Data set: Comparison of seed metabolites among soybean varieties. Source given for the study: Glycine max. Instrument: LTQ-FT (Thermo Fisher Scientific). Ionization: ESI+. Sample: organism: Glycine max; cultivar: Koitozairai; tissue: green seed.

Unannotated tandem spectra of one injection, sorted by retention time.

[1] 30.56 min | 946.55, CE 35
798.28 100
600.34 58
442.35 36
618.05 34
799.23 27
424.39 26
599.31 25
441.27 24
797.34 19
601.40 14
617.22 14
423.38 13
582.44 11
606.10 10

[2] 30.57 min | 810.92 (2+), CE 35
736.64 100
680.12 58
737.62 22
1164.61 19
788.14 17
681.24 16
666.27 15
1165.69 13
1221.67 11
1065.60 10
722.47 10
1222.73 10
727.73 8
723.25 8

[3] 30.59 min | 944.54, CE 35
797.17 100
599.32 88
441.30 54
617.03 50
423.35 40
798.31 32
600.36 17
581.37 15
605.14 14
424.45 12
442.44 11
634.98 10
781.10 9
405.49 8

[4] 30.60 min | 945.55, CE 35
797.17 100
599.25 67
441.36 54
617.15 45
798.23 43
423.40 34
600.26 32
442.40 21
605.13 15
424.42 13
618.10 13
581.34 12
799.27 9
635.07 9

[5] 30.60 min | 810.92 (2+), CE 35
736.41 100
737.16 90
680.59 66
679.88 57
1164.66 36
666.16 35
722.69 30
1165.67 19
1222.69 16
788.80 16
1221.67 16
1065.53 15
787.98 14
793.28 13

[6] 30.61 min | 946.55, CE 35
798.26 100
600.33 62
618.06 37
442.28 34
799.28 33
599.29 30
441.31 26
797.22 21
424.40 20
601.38 20
616.96 17
423.48 15
619.12 13
582.39 12

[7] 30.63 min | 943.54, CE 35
797.15 100
599.28 96
441.30 60
423.41 51
617.03 45
581.35 24
405.35 9
605.00 8
634.84 8
781.06 4
365.50 3
458.53 3
763.16 2
620.96 2

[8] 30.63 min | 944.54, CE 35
797.19 100
599.28 83
441.32 58
423.37 39
617.12 34
798.31 22
600.35 19
581.40 17
605.12 10
442.31 8
635.25 8
618.14 8
616.51 8
780.94 7

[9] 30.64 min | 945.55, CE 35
797.18 100
599.32 77
441.33 56
798.29 42
423.36 41
617.17 40
600.35 33
618.10 19
581.41 17
442.30 15
424.36 12
634.99 11
605.19 11
781.17 10

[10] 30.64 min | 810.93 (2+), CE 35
736.65 100
680.16 64
788.10 21
1164.57 19
737.56 17
722.76 16
666.17 15
1165.56 10
681.15 8
1065.60 8
1222.69 7
1221.67 7
1166.69 6
793.27 5

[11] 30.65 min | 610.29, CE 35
448.28 100
397.31 95
398.33 27
449.31 26
577.37 24
195.23 16
436.25 15
365.29 13
368.25 13
396.49 10
236.17 9
578.34 9
366.40 6
395.28 5

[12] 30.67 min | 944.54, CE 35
797.11 100
599.37 79
441.25 62
617.05 48
423.36 44
798.29 23
600.35 18
581.32 14
605.16 13
781.08 13
634.92 12
424.46 11
618.21 9
442.46 9

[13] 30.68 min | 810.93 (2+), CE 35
736.43 100
737.03 70
679.81 52
680.45 45
1164.63 34
737.67 33
666.16 30
722.66 28
788.10 22
1165.60 20
681.14 20
1065.60 16
1221.63 15
793.58 11

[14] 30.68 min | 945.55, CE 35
797.17 100
599.32 78
441.30 56
798.14 52
423.35 49
600.37 47
617.12 47
442.33 25
618.06 20
605.04 18
424.41 17
634.90 12
581.45 12
616.50 12

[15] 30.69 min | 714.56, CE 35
696.38 100
534.41 17
573.52 14
516.54 4
574.63 4
552.13 3
697.46 2
600.43 1

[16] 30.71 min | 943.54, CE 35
599.30 100
797.21 92
441.44 61
423.40 57
617.05 47
581.27 18
605.00 17
405.46 15
635.02 14
440.80 8
780.95 6
616.39 5
459.07 5
727.15 4

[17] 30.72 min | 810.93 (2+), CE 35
736.41 100
737.13 93
679.87 66
680.50 54
1164.65 34
666.21 31
788.25 28
722.75 28
1165.63 23
1065.66 16
793.24 14
1221.68 13
667.09 12
1222.79 11

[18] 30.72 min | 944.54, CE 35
797.18 100
599.32 91
441.25 54
617.05 47
423.35 36
798.22 27
600.40 23
581.35 20
442.39 16
634.84 13
604.89 12
618.24 11
405.41 8
424.39 8

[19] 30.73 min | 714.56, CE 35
696.43 100
534.48 16
573.50 10
697.45 4
574.59 3
516.52 2
552.09 2
600.51 1

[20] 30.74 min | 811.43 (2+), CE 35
736.69 100
680.16 54
737.67 21
722.68 17
1164.65 17
788.20 17
666.61 13
681.21 12
1165.67 12
793.20 10
727.71 9
1221.61 8
1065.58 7
665.86 7

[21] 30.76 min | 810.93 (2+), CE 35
736.64 100
680.15 56
1164.59 19
666.20 17
737.58 17
788.18 15
1165.77 12
722.49 10
681.14 10
1065.55 10
1221.69 10
723.11 9
1222.75 8
727.72 7

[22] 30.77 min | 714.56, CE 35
696.44 100
534.45 18
573.56 11
695.79 5
574.52 4
516.46 4
552.03 3
697.38 2

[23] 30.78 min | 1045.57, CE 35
581.39 100
423.49 89
899.25 65
599.08 44
641.44 21
718.84 16
623.58 13
405.50 11
511.21 10
483.19 9
659.24 9
707.27 8
763.27 8
718.06 7

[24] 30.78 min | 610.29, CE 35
448.28 100
397.36 94
449.30 25
577.30 25
398.41 23
195.12 16
436.31 14
365.28 13
578.47 10
368.26 9
396.49 8
236.22 7
366.29 6
395.38 5

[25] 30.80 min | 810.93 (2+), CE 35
736.71 100
680.15 58
1164.65 21
666.18 17
722.42 16
788.72 13
737.64 12
787.95 11
681.13 10
1221.77 9
1165.65 9
723.12 9
1065.62 7
1066.73 6

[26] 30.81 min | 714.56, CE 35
696.39 100
534.45 18
573.46 13
574.58 4
516.56 4
552.24 2
697.49 2

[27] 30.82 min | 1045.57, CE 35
899.12 100
423.44 69
581.37 62
599.29 21
405.26 17
641.45 11
483.46 10
365.54 6
343.15 6
413.23 6
718.97 6
325.49 5
810.75 5
763.13 5

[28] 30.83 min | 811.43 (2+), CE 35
736.65 100
679.86 32
680.61 29
788.18 19
737.56 17
1164.64 16
722.70 12
1165.67 12
666.53 10
665.93 8
1065.65 8
789.18 7
793.28 7
1221.68 6

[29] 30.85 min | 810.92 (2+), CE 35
736.64 100
680.16 64
666.17 26
1164.64 20
737.61 18
788.13 15
1165.68 14
722.63 13
681.10 12
1221.74 12
727.77 9
1065.56 9
793.13 8
1166.69 5

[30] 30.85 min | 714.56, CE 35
696.41 100
534.39 16
573.47 8
574.61 5
697.55 2
552.14 2
516.54 2

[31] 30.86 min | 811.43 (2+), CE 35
737.15 100
736.35 93
679.87 64
680.60 52
1164.61 34
666.19 32
722.71 30
788.18 28
1065.57 19
1165.67 18
793.29 16
738.08 12
1221.67 11
994.55 11

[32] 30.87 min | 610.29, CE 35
448.33 100
397.30 99
398.31 28
577.31 27
449.30 23
195.21 16
436.26 15
368.21 12
396.56 12
365.21 12
578.31 9
236.16 8
366.32 5
399.26 5

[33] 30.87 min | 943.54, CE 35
797.43 100
599.37 92
441.22 58
423.45 53
616.76 47
581.45 23
796.66 11
781.48 10
767.46 9
351.41 7
598.47 6
676.89 6
405.21 5
363.29 5

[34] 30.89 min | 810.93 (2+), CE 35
736.66 100
680.15 59
1164.66 21
737.61 21
788.17 19
722.68 15
665.89 14
1165.66 13
666.66 11
1065.52 10
793.63 10
1221.62 9
681.22 8
1222.65 6

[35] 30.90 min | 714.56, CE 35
696.35 100
534.40 18
573.53 9
574.59 4
697.57 2
552.18 1
516.60 1
600.54 1

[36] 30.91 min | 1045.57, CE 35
423.49 100
581.48 100
899.33 64
599.22 33
405.41 27
669.31 15
898.52 13
718.87 11
779.13 8
811.47 7
580.88 7
617.09 6
510.78 5
762.93 5

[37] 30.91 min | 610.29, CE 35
397.21 100
448.33 87
449.31 26
398.28 24
577.35 22
195.13 16
368.22 13
365.28 12
436.22 9
578.36 7
236.20 6
366.30 5
450.37 5
399.40 4

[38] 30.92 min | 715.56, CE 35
696.37 100
697.46 36
534.47 15
573.51 10
575.54 7
535.52 6
574.46 5
552.17 4
516.59 3
551.55 1

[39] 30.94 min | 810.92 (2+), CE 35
680.10 100
737.11 99
736.37 86
666.07 40
1164.65 39
788.16 26
1165.65 24
681.02 24
722.67 23
1065.57 16
1221.62 14
793.63 12
1222.73 10
994.57 10

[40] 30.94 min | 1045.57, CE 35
581.46 100
423.42 100
899.06 63
599.11 31
669.12 30
405.58 23
617.19 12
365.37 10
511.28 10
718.98 7
718.31 7
421.47 6
441.46 5
599.88 5

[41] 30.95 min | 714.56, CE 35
696.41 100
534.44 18
573.54 11
574.61 3
551.89 3
697.31 3
516.58 2
601.57 2

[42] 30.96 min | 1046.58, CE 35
423.38 100
899.11 92
581.53 65
599.44 32
718.91 21
900.30 21
424.37 19
405.54 17
669.33 14
511.28 10
580.93 10
441.21 9
582.54 9
736.89 8

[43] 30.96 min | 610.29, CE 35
397.37 100
448.29 100
577.37 26
449.30 24
398.35 21
195.08 15
368.33 13
365.22 11
436.22 11
578.44 9
396.44 7
236.22 6
399.37 4
395.33 4

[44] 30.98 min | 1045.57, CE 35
423.38 100
581.44 63
899.02 56
599.43 22
405.34 16
669.40 9
511.36 6
718.56 6
440.87 5
365.56 4
605.59 4
707.11 4
763.09 4
764.59 4

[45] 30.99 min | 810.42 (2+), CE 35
736.68 100
680.17 58
737.67 22
1164.67 19
788.14 14
681.08 14
666.54 13
1165.64 13
1221.62 9
723.14 9
722.37 9
1065.61 8
665.84 7
1222.65 7

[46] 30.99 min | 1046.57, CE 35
899.11 100
423.39 91
581.35 77
599.18 34
718.79 24
582.49 21
405.31 18
900.12 17
424.40 16
669.30 12
736.99 10
762.92 10
600.26 9
511.38 9

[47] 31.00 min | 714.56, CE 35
696.40 100
534.39 16
573.46 9
574.49 5
697.52 4
516.55 2
552.02 2

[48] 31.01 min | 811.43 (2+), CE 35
736.66 100
680.12 53
737.62 22
1164.65 19
666.23 14
788.16 14
722.74 13
681.10 11
1065.57 8
1165.66 7
1221.68 6
793.34 6
1066.64 5
994.62 4

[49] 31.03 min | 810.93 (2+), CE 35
736.66 100
679.85 37
680.60 33
666.20 24
722.67 23
737.62 23
1164.61 21
1165.63 16
788.10 14
793.32 11
1221.79 9
1065.58 8
994.58 7
681.67 6

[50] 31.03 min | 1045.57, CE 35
581.34 100
423.41 87
899.11 80
599.16 24
405.46 23
582.47 16
424.39 14
867.62 11
669.30 9
422.72 8
718.52 8
670.10 7
735.14 7
912.03 6

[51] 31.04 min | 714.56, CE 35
696.41 100
534.38 16
573.47 11
574.63 4
516.50 3
697.40 3
601.53 1
552.06 1

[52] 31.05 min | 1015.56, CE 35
423.48 100
581.38 77
511.42 59
669.58 25
718.66 25
599.69 15
707.00 13
598.81 9
493.17 9
850.38 9
978.75 8
851.30 8
832.38 8
869.23 8

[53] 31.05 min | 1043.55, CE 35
423.32 100
746.81 50
581.19 39
982.63 33
493.40 18
599.07 17
834.55 17
850.20 16
588.08 15
417.65 12
1007.62 11
962.14 10
842.88 9
911.30 9

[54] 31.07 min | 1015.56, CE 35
581.37 100
423.27 85
511.25 41
718.94 30
669.31 24
405.55 24
686.98 18
706.86 10
365.50 8
895.16 8
982.61 7
868.32 7
609.47 7
551.47 6

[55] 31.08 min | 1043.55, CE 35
581.47 100
423.42 49
669.47 27
735.16 26
919.91 19
747.19 18
982.89 17
599.40 17
651.39 14
866.73 12
454.53 11
938.88 11
988.75 11
1006.52 10

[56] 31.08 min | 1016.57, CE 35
423.35 100
581.31 99
718.76 38
599.19 30
405.40 24
669.25 21
511.55 20
510.93 16
707.05 15
582.48 11
424.37 10
883.08 8
865.01 7
441.01 6

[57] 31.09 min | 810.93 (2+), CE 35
736.70 100
680.13 62
788.19 21
1164.68 20
737.68 19
722.71 14
681.05 12
1165.65 11
665.88 11
666.63 11
1065.62 8
793.73 7
727.79 7
789.15 7

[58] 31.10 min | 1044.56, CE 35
423.45 100
581.43 100
599.21 48
511.46 29
895.26 22
405.47 20
746.74 20
587.18 19
897.05 17
721.11 15
687.16 14
441.54 12
582.49 12
669.30 12

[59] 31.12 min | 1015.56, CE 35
581.43 100
423.34 82
718.92 37
511.30 31
405.58 22
599.37 21
869.02 17
669.27 17
706.98 14
982.63 11
587.37 8
441.33 7
763.17 7
883.07 6

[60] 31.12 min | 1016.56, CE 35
423.38 100
581.33 96
599.11 39
719.01 34
511.43 32
669.35 19
405.57 18
707.02 16
868.91 14
736.86 11
718.32 10
982.76 8
441.20 7
763.15 7

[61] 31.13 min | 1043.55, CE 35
581.61 100
423.29 84
377.58 33
1006.33 29
895.01 25
567.04 19
734.24 19
735.25 18
586.99 16
728.66 16
747.98 14
533.86 14
837.21 12
599.16 11

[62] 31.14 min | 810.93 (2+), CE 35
736.67 100
680.11 64
737.61 20
1164.62 19
666.12 16
681.09 14
1065.57 12
723.19 11
787.96 11
1165.61 11
722.45 10
788.66 10
1221.65 9
793.30 7

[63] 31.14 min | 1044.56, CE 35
581.32 100
423.36 86
582.38 55
405.61 39
511.62 29
424.66 24
686.77 22
734.92 20
533.32 19
892.52 17
745.15 16
895.76 15
705.71 14
746.67 14

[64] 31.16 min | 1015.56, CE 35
581.36 100
423.48 76
599.24 32
511.39 30
669.25 25
405.40 23
718.52 14
719.20 10
763.26 9
865.18 7
706.95 7
850.96 6
883.13 6
569.53 6

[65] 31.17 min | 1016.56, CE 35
581.35 100
423.48 83
511.43 35
719.08 29
599.17 25
669.27 23
718.43 19
405.50 18
441.47 11
582.47 10
707.10 9
424.49 8
587.22 7
737.05 7

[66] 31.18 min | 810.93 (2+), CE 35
736.63 100
680.12 59
737.62 21
1164.71 18
788.17 17
1165.69 13
681.14 13
666.60 11
723.15 10
1065.67 10
793.48 10
722.49 10
727.86 8
665.92 8

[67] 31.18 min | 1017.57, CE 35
423.25 100
581.35 71
582.50 61
511.36 54
424.40 39
718.99 38
883.00 28
599.09 27
669.38 26
719.80 21
670.35 19
707.05 19
736.60 16
763.05 15

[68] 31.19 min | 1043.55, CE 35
581.38 100
485.48 95
834.38 83
570.59 67
952.85 58
1007.83 50
991.10 44
861.10 43
669.07 43
423.66 39
964.03 37
489.56 33
669.73 33
617.10 31

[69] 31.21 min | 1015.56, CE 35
581.39 100
423.37 90
511.36 34
718.77 30
669.32 18
599.32 15
405.56 13
983.13 11
707.15 7
868.81 7
365.38 7
763.37 6
404.92 6
419.18 6

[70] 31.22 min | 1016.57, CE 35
581.38 100
423.41 84
511.32 58
719.08 33
599.33 33
669.27 31
405.42 22
718.47 21
582.45 20
706.92 16
869.20 12
365.54 12
424.40 10
587.19 9

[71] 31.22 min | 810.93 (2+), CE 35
736.67 100
680.10 63
1164.66 23
737.63 19
788.18 15
722.63 14
1165.65 12
665.98 11
681.11 11
666.65 10
1221.64 9
1065.57 8
1222.66 6
793.24 6

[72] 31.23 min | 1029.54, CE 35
616.99 100
441.30 45
423.52 43
599.36 36
605.10 29
883.10 23
581.45 19
865.06 18
781.25 16
763.05 15
671.49 13
563.44 11
389.18 11
341.03 10

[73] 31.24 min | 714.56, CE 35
696.41 100
534.36 18
573.48 9
574.55 4
697.37 2
516.58 2
551.79 1

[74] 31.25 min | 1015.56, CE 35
581.28 100
423.25 92
718.66 36
599.36 35
405.33 28
669.43 22
511.23 21
581.89 20
763.44 17
996.68 16
493.35 13
423.89 13
617.40 11
305.01 11

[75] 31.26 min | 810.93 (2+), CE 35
737.11 100
736.35 85
680.60 62
679.91 46
1164.63 28
788.19 28
666.15 24
722.66 20
1165.66 13
793.24 11
1221.71 11
1065.64 11
1222.82 10
728.27 8

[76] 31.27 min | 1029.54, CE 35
599.35 100
883.16 69
993.08 44
441.25 40
1008.87 39
617.29 37
305.43 24
865.21 23
581.34 22
707.59 22
763.24 18
343.05 16
423.52 14
406.60 13

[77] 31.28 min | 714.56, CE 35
696.39 100
534.40 18
573.50 12
697.49 3
516.67 3
574.51 3
552.08 2
601.65 1

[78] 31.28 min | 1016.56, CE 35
581.34 100
423.41 90
599.32 42
718.78 34
405.46 24
493.25 18
511.34 17
669.36 15
455.06 14
736.60 13
706.90 12
582.32 12
587.02 11
978.41 11

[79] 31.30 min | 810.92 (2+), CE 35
736.42 100
737.14 88
679.86 67
680.57 62
1164.71 31
666.10 28
722.75 24
787.92 20
1165.65 15
1221.68 15
793.67 14
788.56 13
1065.52 12
1222.61 12

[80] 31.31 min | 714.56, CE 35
696.41 100
534.38 17
573.48 10
574.54 4
516.67 4
697.49 3
552.01 1

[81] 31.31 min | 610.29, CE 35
397.33 100
448.27 90
577.33 29
398.40 28
449.38 25
195.12 16
365.25 15
436.18 14
578.43 9
368.31 8
236.24 7
396.35 5
450.38 5
434.23 4

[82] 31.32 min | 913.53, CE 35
599.23 100
617.10 59
441.36 55
423.52 42
605.09 36
581.35 21
365.39 11
459.05 10
457.58 9
405.52 8
763.24 7
766.81 6
861.93 6
894.42 6

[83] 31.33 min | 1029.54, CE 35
883.23 100
1013.74 89
864.52 89
441.40 75
984.59 65
655.90 52
599.40 47
405.43 43
689.36 37
1011.66 36
617.61 34
423.56 32
570.58 26
616.28 23

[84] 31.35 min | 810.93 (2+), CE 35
736.49 100
737.28 98
680.12 98
788.22 37
1164.67 36
722.74 33
666.20 30
1165.62 22
681.06 20
1065.57 16
793.52 13
1221.65 13
727.79 13
1222.69 11

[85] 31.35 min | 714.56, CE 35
696.38 100
534.42 15
573.54 11
574.45 3
516.56 2
697.32 2
551.98 2
601.65 1
262.45 1

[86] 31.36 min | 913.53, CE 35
599.37 100
617.08 72
441.49 62
423.38 50
766.90 25
616.44 23
581.31 20
763.27 16
605.11 14
440.86 13
748.98 10
781.28 10
634.99 9
365.46 8

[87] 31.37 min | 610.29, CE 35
397.23 100
448.23 93
449.30 27
398.29 26
577.37 18
365.34 16
368.17 14
436.27 12
195.06 11
236.29 11
578.44 10
395.39 8
399.32 5
437.21 4

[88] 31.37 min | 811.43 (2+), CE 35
736.70 100
680.07 57
737.57 22
1164.64 20
722.80 17
788.18 17
681.06 17
666.22 17
1165.61 11
1065.53 9
1221.69 8
793.14 8
994.65 7
727.79 6

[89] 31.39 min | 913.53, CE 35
599.33 100
441.32 90
617.03 68
423.32 67
605.14 35
581.42 23
763.11 21
767.24 19
781.27 19
736.93 17
635.28 13
458.83 12
305.18 11
749.00 9

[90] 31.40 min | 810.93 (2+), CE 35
736.37 100
680.12 93
737.00 81
1164.64 35
737.68 31
788.15 26
681.18 21
666.03 21
1165.62 20
722.55 19
1221.60 18
1065.60 15
666.66 14
793.24 12

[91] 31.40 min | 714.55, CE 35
696.41 100
534.41 16
573.50 11
574.59 4
516.58 3
552.11 2
697.37 2
600.67 1
